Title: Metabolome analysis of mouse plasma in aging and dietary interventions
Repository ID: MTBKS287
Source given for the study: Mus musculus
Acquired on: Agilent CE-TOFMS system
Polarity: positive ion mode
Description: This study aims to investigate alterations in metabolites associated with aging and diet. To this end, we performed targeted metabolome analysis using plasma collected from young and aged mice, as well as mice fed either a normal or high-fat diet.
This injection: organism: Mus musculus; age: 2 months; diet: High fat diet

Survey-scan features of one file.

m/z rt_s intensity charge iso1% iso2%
68.076 1018 2.9e3 - - -
87.080 1019 2.9e3 - - -
297.245 1019 2.4e3 - - -
377.330 1020 3.3e3 - - -
153.031 1021 6.6e3 - - -
116.986 1021 4.4e3 - - -
66.908 1021 3.2e3 - - -
67.333 1022 2.5e3 - - -
68.021 1023 3.9e3 - - -
117.010 1023 3.1e3 - - -
135.024 1024 3.7e3 - - -
67.238 1024 2.7e3 - - -
67.242 1025 2.8e3 - - -
66.230 1025 8.1e3 - - -
66.870 1027 3.5e3 - - -
107.069 1027 3.8e3 - - -
68.997 1028 5.9e3 - - -
297.239 1029 2.8e3 - - -
97.171 1029 6.4e3 - - -
135.028 1030 3.1e3 - - -
84.961 1031 2.8e3 - - -
68.021 1031 4.1e3 - - -
153.035 1032 6.8e3 - - -
425.220 1032 6.2e3 - - -
201.112 1032 2.3e3 - - -
66.315 1033 6.7e3 - - -
104.071 1033 4.9e3 - - -
182.038 1033 2.6e3 - - -
83.149 1033 2.8e3 - - -
135.024 1035 3.5e3 - - -
66.879 1035 3.4e3 - - -
66.672 1035 4.1e3 - - -
66.728 1035 3.8e3 - - -
66.465 1037 5.4e3 - - -
162.078 1037 4.9e3 - - -
107.069 1037 3.8e3 - - -
116.986 1037 4.2e3 - - -
241.035 1038 7.7e3 1 10 -
107.073 1038 3.3e3 - - -
165.059 1039 6.7e3 - - -
